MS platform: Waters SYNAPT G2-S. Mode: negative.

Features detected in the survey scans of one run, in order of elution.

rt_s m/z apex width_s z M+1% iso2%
269 373.184 6.4e2 8 - - -
269 323.076 6.4e2 5 - - -
269 261.113 6.4e2 5 - - -
269 285.170 6.3e2 5 - - -
269 533.183 5.1e2 4 - - -
269 150.055 4.9e2 5 - - -
269 289.165 3.6e2 21 - - -
269 352.822 3.5e2 51 - - -
270 203.128 4.7e3 5 1 12 -
270 230.139 1.7e3 4 - - -
270 185.118 1.6e3 5 - - -
270 387.199 1.1e3 5 - - -
270 283.117 9.3e2 5 - - -
270 425.143 8.1e2 6 - - -
270 241.143 7.1e2 7 - - -
270 231.123 6.7e2 9 - - -
270 461.199 4.6e2 5 - - -
271 418.206 7.0e2 4 - - -
271 399.081 6.5e2 4 - - -
271 299.185 5.0e2 5 - - -
271 191.020 3.7e2 19 - - -
271 108.045 3.4e2 6 - - -
271 371.132 3.3e2 8 - - -
272 269.138 2.3e3 4 - - -
272 273.170 2.1e3 7 1 13 -
272 237.124 1.0e3 5 - - -
272 450.073 9.4e2 4 - - -
272 381.129 4.1e2 4 - - -
273 473.068 2.8e3 6 1 23 -
273 336.141 2.7e3 6 - - -
273 243.123 2.2e3 6 1 12 -
273 234.973 1.3e3 13 1 12 16
273 297.039 1.1e3 6 - - -
273 567.073 9.6e2 4 - - -
273 508.051 8.6e2 6 - - -
273 398.110 6.8e2 4 - - -
273 248.989 5.6e2 21 - - -
273 353.029 5.2e2 17 - - -
273 360.146 3.3e2 13 - - -
273 289.000 3.1e2 10 - - -
274 216.909 3.5e3 95 - - -
274 198.113 2.8e3 6 - - -
274 387.163 1.7e3 6 1 21 -
274 404.076 1.5e3 4 1 15 -
274 673.225 1.5e3 5 - - -
274 155.107 1.3e3 6 - - -
274 502.032 1.2e3 5 - - -
274 368.078 1.1e3 6 - - -
274 679.242 1.0e3 4 - - -
274 427.194 8.4e2 8 1 20 -
274 624.146 5.6e2 5 - - -
274 509.221 5.1e2 6 - - -
274 357.116 3.9e2 6 - - -
274 232.881 3.8e2 11 - - -
274 257.081 3.5e2 5 - - -
275 551.267 1.7e3 5 - - -
275 171.102 1.3e3 5 - - -
275 403.159 1.3e3 5 1 21 -
275 433.110 1.0e3 6 - - -
275 431.188 7.0e2 6 - - -
275 378.153 4.7e2 8 - - -
275 358.130 3.8e2 7 - - -
277 505.094 4.1e3 6 1 18 -
277 383.169 2.8e3 5 1 18 -
277 329.065 1.6e3 6 - - -
277 286.037 1.0e3 7 - - -
277 625.042 7.5e2 5 - - -
277 273.986 7.0e2 6 - - -
277 319.138 6.2e2 5 - - -
277 267.122 5.5e2 6 - - -
277 367.047 4.2e2 14 - - -
277 839.100 3.8e2 5 - - -
278 435.220 3.5e3 5 - - -
278 142.123 3.5e3 5 - - -
278 515.082 1.6e3 17 1 33 -
278 509.145 1.5e3 5 - - -
278 254.100 1.1e3 5 - - -
278 542.105 9.3e2 5 - - -
278 419.992 8.2e2 5 - - -
278 411.189 8.0e2 5 - - -
278 603.061 6.6e2 5 - - -
278 316.069 5.3e2 6 - - -
279 395.162 2.3e3 4 1 19 -
279 508.217 6.9e2 18 - - -
279 368.031 5.8e2 6 - - -
279 295.128 4.4e2 5 - - -
279 379.142 3.8e2 6 - - -
279 358.838 3.1e2 20 - - -
280 254.139 3.0e3 5 1 20 -
280 465.194 1.2e3 5 - - -
280 285.170 1.1e3 7 - - -
280 261.098 3.6e2 15 - - -
280 405.210 3.6e2 10 - - -
280 461.200 3.1e2 4 - - -
281 433.204 1.1e3 6 - - -
281 368.115 4.1e2 9 - - -
281 321.060 3.5e2 5 - - -
281 179.072 3.1e2 4 - - -
282 267.159 5.6e3 5 - - -
282 419.095 2.0e3 4 - - -
282 219.138 1.3e3 5 - - -
282 165.091 5.1e2 4 - - -
282 333.724 3.9e2 14 - - -
282 333.607 3.7e2 8 - - -
283 263.128 4.4e3 5 1 15 -
283 563.172 2.6e3 4 1 21 -
283 331.115 4.9e2 4 - - -
284 255.065 3.4e3 23 1 18 -
284 243.102 1.7e3 4 - - -
284 514.229 1.7e3 10 1 25 12
284 199.097 1.5e3 7 - - -
284 282.134 1.1e3 7 1 26 -
284 381.060 9.5e2 6 - - -
284 247.058 7.3e2 4 - - -
284 612.194 7.1e2 7 1 34 -
284 217.123 6.8e2 4 - - -
284 475.082 6.7e2 8 1 29 -
284 232.876 6.5e2 8 - - -
284 690.001 5.2e2 17 - - -
284 360.988 4.9e2 4 - - -
284 661.135 4.3e2 4 - - -
284 181.087 4.2e2 5 - - -
284 167.050 3.2e2 17 - - -
285 387.200 3.7e3 5 1 20 -
285 361.148 3.5e3 5 - - -
285 389.142 1.1e3 7 - - -
285 184.097 9.3e2 6 - - -
285 525.265 5.6e2 6 - - -
285 201.113 4.9e2 6 - - -
285 333.665 3.8e2 9 - - -
285 273.168 3.3e2 15 - - -
286 383.168 2.0e3 5 - - -
286 363.164 1.5e3 5 - - -
286 209.060 8.6e2 29 - - -
286 475.085 6.7e2 8 1 29 -
286 238.108 3.9e2 8 - - -
286 256.155 3.9e2 7 - - -
286 333.758 3.8e2 14 - - -
286 244.154 3.2e2 7 - - -
286 245.137 3.1e2 10 - - -
288 198.113 2.3e3 5 - - -
288 247.838 6.7e2 58 - - -
288 196.051 4.4e2 24 - - -
288 454.950 4.0e2 11 - - -
288 333.599 3.9e2 7 - - -
288 213.113 3.4e2 13 - - -
289 452.953 2.9e3 23 - - -
289 447.126 1.9e3 5 - - -
289 361.184 1.9e3 6 1 17 -
289 688.996 1.3e3 14 - - -
289 265.144 9.1e2 5 - - -
289 195.045 8.2e2 24 - - -
289 405.172 5.6e2 6 - - -
289 454.966 4.6e2 23 - - -
289 333.626 4.2e2 5 - - -
289 193.035 3.2e2 20 - - -
289 375.161 3.2e2 9 - - -
289 316.120 3.2e2 6 - - -
289 514.922 3.1e2 14 - - -
289 505.130 3.1e2 6 - - -
290 385.184 2.5e3 8 1 19 -
290 224.047 1.3e3 26 - - -
290 337.122 6.1e2 3 - - -
290 462.961 4.3e2 21 - - -
290 333.613 3.8e2 18 - - -
290 400.993 3.6e2 7 - - -
290 572.901 3.4e2 14 - - -
290 691.005 3.2e2 10 - - -
291 347.169 2.9e3 5 1 19 -
291 377.195 2.0e3 5 1 36 -
291 225.055 8.7e2 18 1 23 -
291 232.873 6.5e2 16 - - -
291 343.083 6.1e2 4 - - -
291 337.004 5.1e2 11 - - -
291 369.062 3.3e2 15 - - -
292 186.113 4.5e3 5 1 15 -
292 488.156 3.7e3 5 1 23 8
292 359.115 1.4e3 4 - - -
292 586.122 1.2e3 5 - - -
292 306.061 6.8e2 4 - - -
292 267.159 6.4e2 6 - - -
292 453.956 5.7e2 21 - - -
292 335.121 4.4e2 5 - - -
292 608.104 4.3e2 5 - - -
292 252.042 4.3e2 17 - - -
292 333.669 4.1e2 11 - - -
292 421.113 3.7e2 7 - - -
292 152.917 3.7e2 23 - - -
292 473.143 3.4e2 6 - - -
292 315.179 3.3e2 13 - - -
292 375.166 3.3e2 14 - - -
293 321.154 9.1e2 9 - - -
293 284.149 6.3e2 6 - - -
293 411.161 5.4e2 7 - - -
293 347.205 5.4e2 4 - - -
293 208.052 5.0e2 22 - - -
293 431.189 4.3e2 6 - - -
293 791.419 4.1e2 6 2 91 -
293 366.034 3.9e2 15 - - -
293 301.147 3.3e2 5 - - -
293 421.148 3.2e2 5 - - -
294 433.204 2.5e3 5 1 22 -
294 223.040 1.0e3 29 - - -
294 215.001 1.0e3 24 - - -
294 210.077 8.8e2 4 - - -
294 638.261 6.4e2 4 - - -
294 218.979 6.1e2 14 - - -
294 271.060 6.0e2 11 - - -
294 384.019 5.8e2 4 - - -
294 867.321 5.6e2 4 - - -
294 333.719 4.6e2 6 - - -
294 333.028 4.6e2 16 3 41 -
294 531.172 4.4e2 4 - - -
294 419.189 4.3e2 5 - - -
294 290.105 4.1e2 8 - - -
294 553.153 3.8e2 7 - - -
294 253.536 3.3e2 18 - - -
295 441.171 3.5e3 5 1 23 -
295 351.016 2.2e3 26 1 17 -
295 336.007 2.2e3 22 - - -
295 769.354 2.1e3 4 - - -
295 509.102 1.5e3 4 - - -
295 471.151 1.1e3 4 - - -
295 515.113 9.7e2 5 - - -
295 439.157 8.9e2 5 - - -
295 365.012 7.5e2 14 - - -
295 391.194 6.4e2 4 - - -
295 242.139 6.3e2 6 - - -
295 457.133 6.1e2 6 - - -
295 629.050 6.1e2 4 - - -
295 729.180 6.1e2 4 - - -
295 409.160 5.4e2 4 - - -
295 179.056 4.7e2 4 - - -
295 257.175 4.7e2 4 - - -
295 101.024 4.0e2 5 - - -
295 119.035 3.6e2 4 - - -
295 299.054 3.6e2 6 - - -
296 425.179 3.1e3 6 1 26 -
296 323.159 1.6e3 5 - - -
296 695.169 5.9e2 29 - - -
296 473.108 4.8e2 4 - - -
296 395.166 4.8e2 6 - - -
296 291.090 4.2e2 19 - - -
296 333.695 3.5e2 27 - - -
297 240.124 2.6e3 6 1 17 -
297 273.170 1.2e3 6 - - -
297 219.139 1.1e3 5 - - -
297 285.075 7.8e2 21 1 18 -
297 405.211 7.4e2 6 - - -
297 371.130 4.1e2 9 - - -
297 256.058 3.5e2 23 - - -
299 365.031 1.9e3 21 - - -
299 444.185 7.9e2 4 - - -
299 204.067 5.8e2 7 - - -
299 447.223 4.1e2 5 - - -
299 454.956 3.7e2 6 - - -
300 361.148 2.4e3 6 1 28 -
300 243.123 2.1e3 7 1 13 -
300 429.210 1.6e3 7 1 22 -
300 288.127 8.2e2 6 - - -
300 417.211 6.2e2 10 - - -
300 238.890 4.4e2 11 - - -
300 270.828 3.9e2 28 - - -
300 245.043 3.8e2 8 - - -
300 332.116 3.4e2 17 - - -
300 269.041 3.3e2 6 - - -
301 223.061 2.4e3 5 1 23 -
301 199.097 2.2e3 7 - - -
301 221.079 1.6e3 6 1 13 -
301 443.063 1.5e3 7 1 23 -
301 319.046 1.0e3 4 - - -
301 507.147 7.3e2 4 - - -
301 179.072 7.1e2 4 - - -
301 341.027 4.9e2 4 - - -
301 367.011 4.4e2 24 - - -
301 369.118 3.7e2 6 - - -
301 123.045 3.6e2 6 - - -
301 555.093 3.5e2 9 - - -
302 385.184 2.7e3 7 1 22 -
302 268.155 2.0e3 5 1 19 -
302 461.069 1.8e3 7 1 30 -
302 381.226 1.0e3 6 - - -
302 483.101 7.2e2 7 - - -
302 135.082 5.3e2 4 - - -
302 246.076 3.2e2 6 - - -
303 260.097 3.4e3 8 1 10 4
303 215.107 2.4e3 5 1 19 -
303 456.154 2.4e3 22 - - -
303 457.074 1.0e3 6 1 31 -
303 379.043 9.7e2 4 - - -
303 227.107 8.9e2 5 - - -
303 433.205 5.2e2 4 - - -
303 484.103 4.3e2 4 - - -
303 435.222 4.2e2 5 - - -
303 221.117 4.0e2 8 - - -
303 479.106 3.6e2 21 - - -
303 432.221 3.5e2 7 - - -
303 252.041 3.3e2 13 - - -
304 364.019 2.4e3 31 - - -
304 245.118 9.3e2 5 - - -
304 409.146 6.4e2 5 1 42 -
305 284.149 2.6e3 5 - - -
305 359.169 8.5e2 4 - - -
305 393.156 6.3e2 9 - - -
305 286.165 6.0e2 4 - - -
305 507.112 5.7e2 6 - - -
305 347.183 4.2e2 6 - - -
305 485.131 3.9e2 6 - - -
305 407.189 3.8e2 12 - - -
306 256.155 4.7e3 6 - - -
306 320.153 7.2e2 7 - - -
306 457.157 5.6e2 20 - - -
306 197.082 5.0e2 4 - - -
307 288.180 1.3e3 4 - - -
307 323.134 8.3e2 6 - - -
307 373.095 6.9e2 4 - - -
307 525.266 5.2e2 5 - - -
307 554.120 4.4e2 8 - - -
307 285.134 3.5e2 11 - - -
307 270.134 3.3e2 5 - - -
308 347.205 5.3e2 11 - - -
309 266.139 5.3e3 5 1 17 -
309 427.195 6.2e2 6 - - -
309 201.113 5.2e2 7 - - -
309 278.879 4.9e2 19 - - -
309 386.086 4.0e2 6 - - -
309 425.180 3.7e2 8 - - -
309 497.071 3.3e2 6 - - -
311 211.043 3.6e3 26 - - -
311 265.143 1.2e3 11 - - -
311 289.165 6.3e2 8 - - -
311 421.111 5.0e2 22 - - -
311 248.899 3.9e2 30 - - -
311 333.152 3.1e2 8 - - -
312 379.141 2.8e3 8 1 19 15
312 365.015 9.0e2 22 - - -
312 477.136 5.2e2 6 - - -
312 305.062 5.1e2 4 - - -
312 486.177 4.1e2 10 - - -
312 186.929 3.8e2 9 - - -
312 260.873 3.5e2 15 - - -
313 503.116 2.4e3 6 1 23 -
313 448.215 2.0e3 5 - - -
313 381.099 1.4e3 19 - - -
313 361.185 1.2e3 5 1 28 -
313 193.035 1.1e3 11 - - -
313 284.063 9.0e2 32 - - -
313 481.135 6.7e2 6 - - -
313 240.123 5.9e2 5 - - -
313 323.077 5.8e2 5 - - -
313 157.123 5.2e2 4 - - -
313 315.100 4.3e2 35 - - -
313 366.007 4.2e2 7 - - -
313 767.341 3.8e2 5 - - -
314 452.192 5.1e3 5 1 26 -
314 199.097 2.0e3 6 1 16 -
314 451.154 9.9e2 7 1 26 -
314 513.069 7.6e2 6 - - -
314 572.140 4.9e2 6 - - -
314 411.199 3.4e2 7 - - -
314 357.156 3.2e2 6 - - -
315 483.173 5.1e3 5 1 25 -
315 268.037 1.9e3 34 - - -
315 155.108 1.6e3 7 - - -
315 443.189 1.2e3 5 1 22 -
315 581.140 6.7e2 5 - - -
315 550.157 6.7e2 5 1 41 -
315 440.164 3.7e2 8 - - -
315 336.858 3.5e2 6 - - -
316 391.195 2.5e3 5 1 19 -
316 292.996 1.4e3 20 - - -
316 320.152 8.9e2 8 - - -
316 157.087 8.6e2 5 - - -
316 509.035 6.1e2 53 - - -
316 196.097 5.9e2 6 - - -
316 200.129 5.8e2 9 - - -
316 411.165 4.9e2 9 - - -
317 283.060 4.4e3 37 - - -
317 180.912 1.2e3 50 - - -
317 334.131 1.1e3 6 - - -
317 475.084 9.4e2 8 1 21 -
317 240.042 4.7e2 42 - - -
317 382.101 3.7e2 22 - - -
317 196.885 3.7e2 48 - - -
317 395.170 3.5e2 5 - - -
318 355.138 2.8e3 5 1 17 -
318 284.149 2.8e3 6 1 16 -
318 270.134 1.2e3 9 1 20 -
318 269.138 5.3e2 12 - - -
318 134.895 4.9e2 33 - - -
318 212.046 4.6e2 22 - - -
318 431.223 4.4e2 6 - - -
318 365.025 3.4e2 11 - - -
319 435.221 1.2e3 5 - - -
320 473.142 4.1e3 6 1 28 -
320 245.139 1.4e3 6 - - -
320 373.184 1.2e3 7 - - -
320 256.154 1.1e3 6 - - -
320 571.107 1.1e3 6 1 32 -
320 254.856 6.1e2 28 - - -
